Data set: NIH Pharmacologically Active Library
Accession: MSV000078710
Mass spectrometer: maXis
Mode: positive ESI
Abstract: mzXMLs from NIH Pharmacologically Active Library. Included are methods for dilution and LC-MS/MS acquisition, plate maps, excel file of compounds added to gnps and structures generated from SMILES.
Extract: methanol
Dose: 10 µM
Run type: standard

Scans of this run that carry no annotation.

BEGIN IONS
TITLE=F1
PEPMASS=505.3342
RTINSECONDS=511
90.9746 17
95.0825 15
127.0356 15
145.1019 16
149.1309 18
155.0608 18
158.9587 16
161.1013 14
173.1328 16
174.0900 19
185.8960 16
186.1484 18
190.1588 21
199.1242 17
243.2067 15
263.1572 24
278.7134 12
285.2538 20
292.1729 13
297.8096 16
325.2167 13
361.1945 22
371.1957 18
377.1747 16
435.7148 17
438.3027 16
463.2932 15
465.3206 37
466.3680 14
474.8867 14
488.4667 22
502.3407 18
502.4054 30
503.3246 40
503.4172 22
505.3326 100
END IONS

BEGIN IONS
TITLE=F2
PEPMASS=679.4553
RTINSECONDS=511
97.0684 14
138.1366 14
146.9152 15
150.1193 13
155.0757 16
161.1063 13
163.0879 18
180.1155 17
184.1039 17
203.1294 15
233.9234 13
236.1967 13
265.9671 13
267.0426 13
310.3027 14
323.2921 16
339.3322 13
343.0734 25
362.1786 13
399.1336 24
439.2074 13
455.2057 24
497.3216 19
511.2119 14
511.2554 13
546.3514 13
567.3144 20
607.3839 19
623.3820 18
624.3785 13
644.8496 14
649.2186 16
657.4140 16
677.4514 28
677.9190 16
679.4550 100
END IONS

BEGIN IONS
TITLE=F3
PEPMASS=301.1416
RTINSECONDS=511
91.0544 26
104.8869 26
131.0737 18
133.0773 19
138.1437 23
146.0914 26
151.1354 29
154.0760 20
171.1125 33
174.1294 22
182.0975 33
184.1088 25
184.9025 32
185.1152 23
197.1206 38
198.0220 33
198.0976 27
198.1247 32
211.1280 31
212.1377 23
212.2339 100
216.1298 34
224.1081 29
228.0612 20
228.1635 31
229.2048 29
240.2423 32
242.1773 23
254.1811 25
270.1086 27
271.1170 29
272.1306 21
284.1280 26
299.1644 21
299.2197 25
299.2608 27
END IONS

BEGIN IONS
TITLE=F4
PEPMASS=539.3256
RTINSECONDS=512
95.1019 5
120.0851 5
137.1373 5
164.1087 5
171.1353 6
175.1473 5
184.8988 5
187.0756 5
193.1013 5
211.1381 5
231.0739 6
235.0553 10
269.8770 5
273.1626 5
274.9154 5
295.2428 5
313.1790 5
385.1577 8
386.1604 5
397.3636 7
406.1037 6
423.4063 5
432.4474 7
440.1758 5
441.2176 32
442.2132 23
443.3298 5
454.9459 6
496.3826 7
497.2791 100
498.2827 42
499.2812 5
536.3723 8
537.3405 15
537.3960 14
539.3255 14
END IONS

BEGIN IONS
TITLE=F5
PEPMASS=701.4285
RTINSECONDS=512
107.9750 7
130.1616 8
174.1216 8
175.0815 6
184.8852 6
184.9258 7
190.1150 8
204.9005 6
226.9523 7
241.9545 6
311.2973 7
331.2131 6
338.2407 5
397.3398 6
418.2171 6
435.7732 6
475.3554 6
585.5065 8
589.3173 6
595.3431 6
602.9575 7
634.4254 6
641.3068 6
645.3616 11
659.4213 8
664.4343 7
665.3787 7
669.3428 7
686.3334 6
697.6578 5
698.1258 6
698.4466 6
699.4559 17
699.5621 6
701.4269 100
END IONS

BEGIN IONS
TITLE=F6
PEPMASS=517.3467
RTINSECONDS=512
107.9643 24
117.0726 20
123.1028 18
161.1342 19
163.1413 17
175.0235 30
177.1602 23
183.0523 21
205.2010 23
233.0811 23
244.0393 19
247.2429 19
251.0466 100
252.0509 32
253.0505 17
262.1123 23
301.2785 17
306.0542 17
307.1066 57
312.8076 29
315.2341 23
363.1727 80
368.2644 26
373.0695 18
393.3351 19
415.8191 20
452.3558 20
467.4605 19
479.3560 20
500.3668 19
502.3588 20
514.3351 17
514.4933 18
515.3550 40
515.4202 31
515.4338 18
END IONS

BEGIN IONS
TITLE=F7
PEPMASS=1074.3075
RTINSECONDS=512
147.0657 14
149.0439 9
167.0537 8
208.0320 16
222.9685 9
223.0629 22
224.0595 8
225.0392 25
226.9496 12
267.0015 24
269.0030 11
281.0514 36
282.0480 9
285.0119 22
287.0081 10
297.0792 8
299.0651 35
300.0629 16
301.0660 9
324.9949 9
341.0208 40
342.0170 24
344.0142 10
355.0707 100
356.0709 55
357.0762 25
359.0295 24
360.0246 20
361.0269 11
371.1030 19
373.0954 12
375.1058 9
429.0894 26
430.0811 23
445.1245 11
964.1989 9
END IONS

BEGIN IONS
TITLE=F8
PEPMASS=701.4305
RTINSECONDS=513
115.0720 3
122.1022 4
124.1251 4
158.9649 3
226.1747 4
226.9565 3
243.1509 4
300.1326 4
328.7185 4
333.9498 4
344.0783 4
448.2927 4
473.3830 3
482.2974 4
484.9279 3
497.2773 3
539.3125 4
548.6987 4
556.4744 3
589.3043 5
589.3444 3
596.5723 4
631.5311 4
641.4479 4
645.3726 5
646.3922 4
648.7777 4
652.2956 4
669.3478 3
697.7390 4
698.1257 3
698.4171 10
699.1042 4
699.3239 3
699.4539 4
701.4293 100
END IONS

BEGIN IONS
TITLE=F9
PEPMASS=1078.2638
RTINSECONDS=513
118.0935 12
146.9129 12
208.0277 12
223.0579 12
267.0110 17
267.9964 27
269.9909 12
272.9948 12
281.0568 23
282.0504 22
282.0728 13
283.0453 17
284.0468 15
285.0093 25
286.0107 12
286.9953 12
287.0130 13
297.0865 15
299.0651 12
300.0674 22
339.0061 15
341.0181 16
344.9661 15
354.8716 13
355.0711 52
356.0710 45
357.0656 29
359.0331 11
362.0363 12
371.1016 22
373.1017 20
429.0876 22
431.0917 21
504.1196 13
1061.7732 14
1078.2605 100
END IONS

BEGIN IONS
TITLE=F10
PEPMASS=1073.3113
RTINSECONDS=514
207.0312 12
223.0643 28
225.0407 13
239.0965 15
267.0043 11
268.9875 7
268.9980 8
281.0511 21
282.0538 7
282.0895 6
283.0497 11
285.0083 15
286.0103 17
287.0033 7
297.0877 9
299.0582 21
300.0667 11
301.0692 9
341.0190 13
342.0136 14
343.0251 7
355.0706 100
356.0706 20
357.0638 17
359.0306 28
360.0268 12
371.0971 17
372.1004 11
415.0386 7
416.0573 7
429.0881 35
430.0873 15
431.0894 9
445.1161 18
446.1133 10
503.0705 8
END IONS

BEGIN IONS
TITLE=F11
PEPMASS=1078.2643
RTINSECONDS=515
147.0664 11
149.0430 16
208.0320 15
223.0594 10
224.0656 9
226.9416 9
267.0025 18
281.0473 15
283.0526 14
285.0116 14
286.0204 17
297.0992 10
299.0598 30
300.0643 15
301.0518 16
324.9944 9
341.0224 21
342.0160 21
355.0695 23
356.0698 23
357.0648 16
358.0655 25
359.0260 20
359.0750 12
360.0200 9
361.0265 9
371.1013 22
373.0891 14
373.1219 12
430.0811 20
431.0825 15
432.0820 10
609.4209 9
932.4091 9
1054.3735 9
1078.2560 100
END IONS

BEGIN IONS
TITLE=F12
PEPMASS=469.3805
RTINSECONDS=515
116.1077 41
121.0993 49
129.9891 33
135.1263 55
143.0856 36
147.1263 46
149.1382 30
173.1172 33
175.1552 48
179.9606 38
181.0972 35
191.1867 42
201.1544 45
214.2147 47
231.1072 31
259.1114 37
259.1883 39
270.2232 42
279.0924 47
279.1190 32
287.1713 34
300.1844 41
308.2483 38
311.2888 48
328.3325 40
333.2301 36
335.1693 33
364.2916 38
379.3037 36
379.7806 34
413.4119 42
441.2245 50
442.3205 32
467.2970 39
467.3366 42
467.3831 100
END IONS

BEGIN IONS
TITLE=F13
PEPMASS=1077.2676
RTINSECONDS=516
147.0657 18
149.0405 29
150.0479 30
167.0487 17
223.0623 32
224.0647 18
225.0446 27
226.9558 21
239.0978 15
265.9633 17
266.9984 28
281.0493 46
282.0535 22
285.0097 26
287.0138 27
299.0626 36
300.0652 26
301.0611 30
325.9888 16
342.0110 19
343.0115 32
355.0691 88
356.0714 34
357.0683 62
359.0304 30
359.0759 19
360.0308 41
361.0245 31
363.0403 15
372.1031 27
429.0839 29
430.0802 15
431.0840 17
432.0710 19
445.1151 20
1077.2682 100
END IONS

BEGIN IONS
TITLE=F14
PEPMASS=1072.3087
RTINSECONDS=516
149.0429 23
221.0901 18
222.0866 15
223.0624 30
225.0472 15
225.0603 15
267.0039 16
268.0029 18
281.0532 41
283.0764 11
285.0106 55
297.0863 18
299.0612 56
300.0733 15
324.9830 11
339.0367 13
341.0176 31
342.0199 18
355.0682 100
356.0705 33
359.0296 52
360.0256 13
371.0996 59
372.1027 22
373.0863 24
374.0859 13
415.0402 16
417.0427 11
429.0865 50
430.0879 24
431.0777 17
445.1227 19
446.1194 11
504.1110 14
505.0834 13
1004.2513 10
END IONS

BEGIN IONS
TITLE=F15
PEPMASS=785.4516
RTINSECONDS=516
108.0826 7
109.0718 7
122.0974 12
136.1139 6
138.1039 6
155.0955 7
198.1200 7
201.1712 6
202.9479 6
211.0686 7
226.9514 11
233.1660 7
270.2002 6
312.3008 6
385.2182 7
433.3086 6
439.1823 5
450.4020 6
451.1584 6
483.9114 7
539.9596 6
551.3358 7
597.4377 6
598.4695 5
663.8647 9
686.4791 6
725.9477 6
728.4595 6
756.4633 9
766.1338 7
767.2580 7
774.1813 8
782.1706 6
783.1506 7
783.4603 9
785.4496 100
END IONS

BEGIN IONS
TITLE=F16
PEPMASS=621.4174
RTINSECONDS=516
97.1037 12
112.1066 15
122.0890 14
125.9991 12
128.9563 17
129.9913 11
154.0191 15
163.1463 14
226.9535 13
264.1461 11
265.9566 11
278.9360 14
283.2606 12
286.2699 11
313.2195 14
334.2529 12
340.3596 12
341.3641 17
393.3744 11
395.2160 12
415.2307 12
455.2086 11
487.3369 12
495.3971 14
511.2644 23
533.8077 14
553.8763 17
567.3394 13
577.3957 13
585.9302 12
618.4268 12
618.5639 12
618.9401 14
619.3978 23
619.5642 14
621.4175 100
END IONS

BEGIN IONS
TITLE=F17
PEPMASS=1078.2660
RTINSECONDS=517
135.8768 10
148.0632 21
167.0584 15
207.0404 10
221.0879 16
227.0312 11
239.1035 21
266.9610 11
268.9827 13
281.0500 11
282.0480 16
283.0424 11
285.0100 21
299.0629 36
300.0638 15
314.1602 10
328.0147 10
341.0143 12
343.0175 26
355.0666 42
356.0744 15
357.0774 11
358.0638 16
359.0313 13
360.0258 21
361.0260 15
362.0154 16
372.0849 10
373.0999 14
374.0998 16
375.0956 11
429.0795 14
430.0885 20
432.0892 13
557.9441 10
1078.2546 100
END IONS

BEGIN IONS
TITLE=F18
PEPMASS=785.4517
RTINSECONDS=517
96.1313 4
111.0427 4
122.0943 9
123.0959 6
198.1338 6
217.1548 4
231.0765 4
233.1597 4
254.0992 4
316.1848 4
389.2439 5
397.2519 5
399.1384 4
417.2361 6
439.3403 4
495.2548 4
501.3369 4
535.2980 5
535.3395 4
540.5048 4
541.1204 4
586.4150 5
608.3873 6
621.3978 4
663.4384 5
665.2646 5
673.4518 5
713.3253 4
714.4207 4
734.4982 5
753.1488 5
781.5023 4
783.1809 5
783.4041 4
783.5786 5
785.4518 100
END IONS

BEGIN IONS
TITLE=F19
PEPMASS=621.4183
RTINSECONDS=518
117.0918 9
129.9889 10
163.0368 9
163.1055 7
173.0750 9
175.9487 9
187.2305 8
191.9136 8
198.1058 11
215.0833 10
215.1242 11
216.9261 8
222.1041 8
265.9603 8
323.2202 9
340.3518 9
359.3354 7
361.0717 9
405.2853 8
455.3697 7
491.4618 9
518.1194 7
519.2391 9
525.4161 8
535.3256 8
537.3953 11
581.3904 8
583.4606 13
585.5248 8
595.4393 9
616.7528 8
617.3955 8
618.4107 24
619.3996 33
619.4867 10
621.4215 100
END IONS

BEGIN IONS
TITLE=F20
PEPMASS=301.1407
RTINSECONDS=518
78.0481 58
91.0534 48
117.9592 48
144.9819 45
160.1123 45
165.0046 52
169.0921 17
173.0776 50
174.1292 17
184.1172 49
185.1161 100
186.1183 45
186.1373 41
191.1506 45
198.1336 53
199.1240 27
200.1053 43
202.1602 37
210.1267 36
212.1405 42
212.2372 68
227.1152 37
238.1581 32
244.8885 13
254.1817 35
255.1345 45
257.1574 37
270.1181 33
281.1572 35
283.1866 54
285.1022 29
288.1449 28
299.1641 21
299.2054 11
299.2396 39
END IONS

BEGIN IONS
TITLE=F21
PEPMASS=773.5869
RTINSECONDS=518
87.0948 22
116.9067 18
122.0537 21
122.1045 19
123.1004 18
131.0690 18
148.0753 24
184.1226 18
186.1279 23
187.0916 21
191.1616 19
204.2057 18
217.0815 18
219.1760 82
220.1770 18
220.1980 25
225.0384 18
247.1298 21
266.9991 19
281.0504 32
297.0747 22
299.0644 20
305.1735 20
341.0207 20
353.0924 20
356.0681 18
363.1817 18
446.2506 18
591.3764 18
643.7728 27
691.0173 18
693.9656 31
726.8212 21
734.8165 21
771.5134 18
773.5769 100
END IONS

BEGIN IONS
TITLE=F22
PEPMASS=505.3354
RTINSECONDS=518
97.1036 21
132.9874 19
135.0081 19
136.0810 14
139.0714 16
158.9685 18
177.1228 14
189.1609 17
192.0708 22
206.1871 16
217.0757 14
239.2528 18
243.1257 14
244.2162 14
245.1876 14
262.1376 19
272.1992 16
289.2473 16
294.0397 22
331.1908 19
383.2087 14
396.7047 17
418.2042 16
465.3143 24
465.3213 16
466.3065 14
467.3204 23
483.3367 14
484.5021 14
487.4154 14
501.3949 16
502.1974 19
503.3041 14
503.3609 17
503.4201 32
505.3393 100
END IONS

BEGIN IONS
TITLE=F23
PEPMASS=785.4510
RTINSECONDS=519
117.0919 7
122.0999 5
122.1153 6
124.0870 5
137.1165 5
199.1156 7
200.1477 5
201.1519 5
202.1207 5
226.9384 5
235.0905 5
320.8631 5
324.2087 6
368.0578 6
388.9104 6
389.1970 5
400.1267 6
438.7984 5
447.4203 6
452.7956 5
454.8392 5
474.3140 4
522.2505 5
544.5010 5
554.8834 6
608.4191 5
618.3902 5
707.4745 4
713.3836 7
759.3997 5
782.1843 12
783.0442 5
783.1055 7
783.1718 8
783.8823 7
785.4521 100
END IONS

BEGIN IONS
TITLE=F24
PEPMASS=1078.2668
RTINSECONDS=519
141.8169 10
147.0734 9
186.1808 8
207.0321 8
225.0367 12
225.0597 8
235.1455 8
266.9982 16
282.0482 9
283.0521 13
286.0083 8
287.0134 12
299.0580 15
300.0645 15
301.0584 19
303.0529 8
329.9534 7
341.0179 8
341.9069 8
343.0101 8
355.0712 45
356.0659 25
357.0696 20
359.0355 12
359.0551 8
361.0240 17
371.1053 12
372.0931 14
373.0866 8
430.0878 13
445.0984 8
447.1216 11
506.1078 7
550.3731 8
685.0140 8
1078.2595 100
END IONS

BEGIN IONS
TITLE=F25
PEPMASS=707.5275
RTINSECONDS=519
71.0306 6
94.0662 6
105.0745 8
107.0708 6
122.0974 100
123.0998 8
124.0879 8
136.1089 8
202.1037 7
226.9683 7
236.9833 6
266.9839 7
270.1738 8
280.1537 6
306.1322 10
310.1868 6
324.2168 8
342.2121 6
351.2140 8
362.1952 9
372.1662 6
379.3265 6
418.2505 20
419.2695 7
474.3130 35
474.4094 7
475.3201 18
475.4069 6
530.3777 17
531.3784 19
587.4515 21
664.0848 7
669.4369 15
670.4288 9
705.4551 13
705.5073 9
END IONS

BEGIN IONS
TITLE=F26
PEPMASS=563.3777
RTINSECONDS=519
103.0725 10
141.1162 7
150.9348 7
158.9639 8
172.1128 8
177.1282 7
177.1812 7
184.1767 8
225.8812 8
226.9473 7
238.9021 9
246.1204 9
282.2628 8
282.2932 9
293.8590 7
303.1916 9
350.3603 9
357.1620 8
392.7822 9
424.3482 11
427.9680 9
430.2685 7
444.0462 10
446.1835 8
461.2883 8
515.4232 8
521.3759 11
522.3915 8
523.3958 14
544.6403 7
548.4791 7
559.2803 8
560.4330 8
561.3992 19
561.5012 9
563.3744 100
END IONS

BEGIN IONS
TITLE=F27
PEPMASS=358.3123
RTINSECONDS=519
70.9518 19
110.1239 20
134.1055 22
155.8001 32
174.0951 15
195.1142 23
202.1122 20
205.1311 17
212.0875 16
216.1911 13
220.9992 21
223.1109 5
230.1578 16
245.1846 20
246.1329 15
246.1951 21
257.1860 23
258.0965 23
299.1504 15
313.1910 14
314.2521 18
326.1108 19
326.2582 18
327.1575 15
328.0257 19
329.2596 13
338.3428 20
341.3000 21
342.2796 100
343.2878 37
344.2072 14
354.8113 8
356.2223 15
358.3124 73
END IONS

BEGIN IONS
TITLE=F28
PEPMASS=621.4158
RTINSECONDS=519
106.0642 7
109.9757 8
122.0999 10
129.9912 8
195.0837 8
243.9303 9
250.0514 7
288.8279 7
301.1711 9
305.1840 7
313.1763 9
340.3850 6
357.1921 8
395.1801 7
396.2015 8
399.1296 7
437.2072 7
456.1942 8
465.3581 7
481.3052 7
498.2715 10
511.2531 7
511.5806 12
534.3087 7
546.6395 8
551.4335 7
557.4133 9
572.3942 7
575.3550 8
577.4479 8
581.4872 8
582.4950 7
619.3872 9
619.4387 15
619.5466 14
621.4185 100
END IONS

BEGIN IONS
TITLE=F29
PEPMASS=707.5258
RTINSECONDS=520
64.0948 5
104.0305 4
107.0721 15
112.9426 5
115.0549 6
121.0861 6
122.0967 100
123.0980 11
124.0898 11
177.1151 6
197.9715 6
249.1774 5
269.1575 4
330.2971 5
342.2274 6
355.0739 4
362.1861 12
418.2515 21
419.2416 7
474.3091 27
475.3131 6
496.2346 5
496.3233 6
530.3702 24
531.3655 5
531.4283 5
586.4371 15
587.4403 9
608.0750 5
608.3941 6
638.5373 4
661.4379 4
669.4472 6
700.8204 4
705.4581 7
END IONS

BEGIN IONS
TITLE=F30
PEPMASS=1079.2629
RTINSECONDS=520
52.9904 9
156.9525 8
158.9687 8
207.0828 8
226.9494 9
265.9678 8
267.0051 13
267.9929 10
283.0496 12
287.0127 14
288.0089 8
291.9007 10
299.0659 13
329.0757 9
341.0220 8
342.0168 9
343.0378 10
355.0681 13
355.1040 8
356.0547 22
356.0765 15
357.0710 16
358.0693 8
359.0306 15
361.0291 8
362.0309 12
371.1011 11
373.0903 14
461.4467 8
492.9548 8
515.3647 8
709.7902 9
958.9092 9
1066.0508 8
1077.2650 98
1079.2563 100
END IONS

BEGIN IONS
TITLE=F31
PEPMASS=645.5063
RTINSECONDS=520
108.0825 3
132.9878 3
153.0056 2
155.0707 3
169.8981 3
299.0645 2
306.1306 2
351.7440 3
355.2090 2
362.1919 5
401.2530 3
418.2738 3
419.2336 3
420.8270 3
423.1849 2
426.2530 3
445.1754 3
446.0324 3
460.2675 3
463.9598 3
475.3464 3
479.2903 3
519.3031 2
530.3798 5
584.3317 2
587.4727 3
589.3307 2
608.4188 100
608.5231 3
609.4221 11
609.4700 3
630.2310 3
642.4114 6
642.6882 3
642.9186 4
643.6017 3
END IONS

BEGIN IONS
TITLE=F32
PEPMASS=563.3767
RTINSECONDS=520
111.9254 11
123.0917 13
124.0829 12
151.0327 11
156.9376 13
197.1798 11
207.0284 13
207.0627 12
226.9595 13
232.1611 11
240.9576 12
260.1663 14
261.1849 17
264.8387 12
269.2392 12
309.2028 11
313.2018 19
355.1190 13
355.8920 11
356.3540 11
451.2422 12
479.5218 11
481.2880 13
503.1082 11
511.8375 13
519.4029 11
521.3624 16
521.4142 12
522.4055 11
523.4031 12
549.4307 12
560.3590 15
560.4909 17
560.6794 14
561.3848 42
563.3771 100
END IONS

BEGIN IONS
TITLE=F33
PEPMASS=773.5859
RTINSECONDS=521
123.9876 11
131.9661 10
149.0992 9
161.1189 11
163.1108 10
169.0948 11
187.0973 12
203.1410 11
204.0807 10
219.1748 100
220.1746 37
224.0683 10
233.1812 9
246.1205 10
251.1196 11
267.0102 12
270.1478 11
283.0094 9
285.0104 39
287.1764 11
295.1263 9
297.0843 13
316.1003 11
338.9217 11
359.0436 10
444.7975 10
455.2852 10
474.3179 11
537.3312 10
608.4196 22
657.4445 10
716.3378 13
718.3315 10
770.4698 12
770.8123 10
773.5863 32
END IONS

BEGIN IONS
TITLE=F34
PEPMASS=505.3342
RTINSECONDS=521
52.9528 24
92.0599 31
94.0701 25
95.0766 32
105.0664 25
109.1009 35
119.8475 25
127.0356 24
142.0423 31
150.1266 24
153.1583 27
166.8610 27
171.1546 26
175.1525 31
217.1873 26
246.2361 25
250.1271 29
252.8541 24
309.8786 27
315.3046 30
326.2476 25
331.3252 25
348.1957 25
371.3567 25
444.7597 26
451.5008 27
465.3584 28
468.1748 28
485.3879 25
500.9097 33
501.7386 41
502.3451 28
502.3934 50
503.3026 28
503.4354 34
505.3340 100
END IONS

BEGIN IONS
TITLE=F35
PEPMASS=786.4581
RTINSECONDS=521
122.0956 100
124.0855 34
132.9878 30
136.1160 35
137.9005 27
164.1189 31
167.9941 26
199.1245 36
200.1469 44
201.1045 31
204.1390 35
212.1253 31
219.1712 25
227.1994 25
242.8933 25
271.1465 28
360.2188 31
418.2382 30
418.2627 27
431.0039 26
466.7290 26
474.3040 26
495.2642 33
608.4189 41
609.4144 37
619.3785 25
641.9517 26
679.4780 31
724.4951 35
769.0175 31
782.4266 26
783.1666 37
783.4734 33
783.5738 30
784.1913 41
786.4493 92
END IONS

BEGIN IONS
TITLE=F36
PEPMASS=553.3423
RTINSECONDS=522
57.0572 2
107.0443 2
110.0802 2
177.0224 2
199.1017 3
209.0292 3
265.9639 3
270.2490 3
284.2933 3
285.2979 3
298.3550 3
312.1882 2
319.9299 3
331.1731 3
343.4177 3
359.0417 3
369.2044 3
386.1368 2
387.1582 3
409.3789 2
439.3659 3
441.2197 22
442.2122 8
443.2132 3
469.9250 3
497.2781 100
498.2790 23
499.2772 4
500.9945 3
549.4587 2
550.3229 3
550.4202 3
550.6231 4
551.3556 5
551.4253 5
551.6417 3
END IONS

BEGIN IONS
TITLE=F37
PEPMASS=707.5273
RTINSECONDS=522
74.0068 4
85.0912 4
106.0649 4
107.0735 7
107.9688 4
108.0826 4
122.0979 100
123.0964 11
130.1615 4
132.0919 4
173.0868 4
174.9419 4
177.1416 4
178.1257 3
214.9406 3
216.9234 5
293.1773 3
306.1298 4
334.1934 3
362.1852 4
362.2219 4
418.2471 11
419.2577 5
474.3152 25
475.3120 8
526.4072 4
530.3704 18
531.3775 7
538.3006 4
543.4431 3
586.4323 9
632.9271 4
661.4670 4
668.3336 4
705.4732 11
705.5698 4
END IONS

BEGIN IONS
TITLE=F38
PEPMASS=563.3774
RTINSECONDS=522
120.0436 17
122.0868 15
126.1332 14
134.9947 16
147.0141 14
160.0168 13
184.8794 13
184.8987 12
209.0753 18
226.9553 14
263.7387 13
275.0341 16
279.2153 19
289.0988 12
323.1705 12
345.1534 15
355.1715 12
375.1365 17
395.1804 14
397.2722 17
411.1527 12
428.7138 12
453.1941 14
453.3593 16
483.0581 18
498.8007 16
499.3831 21
521.3711 26
523.3809 13
524.4144 13
560.3974 26
561.3289 16
561.3863 66
561.4385 13
561.5093 18
563.3771 100
END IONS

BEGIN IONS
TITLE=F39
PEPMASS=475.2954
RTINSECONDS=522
87.1190 11
117.0769 10
129.9845 9
131.0873 7
132.0942 11
135.0014 7
135.1170 15
138.9894 7
145.1019 8
147.1179 9
151.1501 10
159.1193 11
175.0088 9
175.0261 9
175.1209 8
175.1472 9
190.1231 8
202.1293 8
216.1239 9
235.0724 8
250.9998 11
251.0466 100
252.0549 11
271.9993 9
306.9147 9
307.1072 31
309.1258 14
342.2679 10
363.1628 28
363.2058 10
364.1692 11
437.3365 8
440.4804 9
472.3398 7
473.3472 17
473.3889 10
END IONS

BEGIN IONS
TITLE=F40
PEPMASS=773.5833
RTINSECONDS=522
122.9085 15
149.1017 17
158.9645 27
186.1257 18
186.1593 18
188.1005 15
189.1392 26
203.1429 15
209.0407 16
219.1736 100
220.1792 32
221.0852 15
225.0440 23
226.0489 17
281.0547 16
285.0186 14
287.8953 16
299.0630 24
302.2188 16
325.2562 16
344.9685 20
355.0726 48
359.0417 18
371.1009 20
373.0924 16
429.0972 15
438.2902 17
511.3524 23
529.2284 17
608.4294 38
659.4568 16
660.2762 15
754.4994 15
771.4669 21
771.5041 15
773.5823 48
END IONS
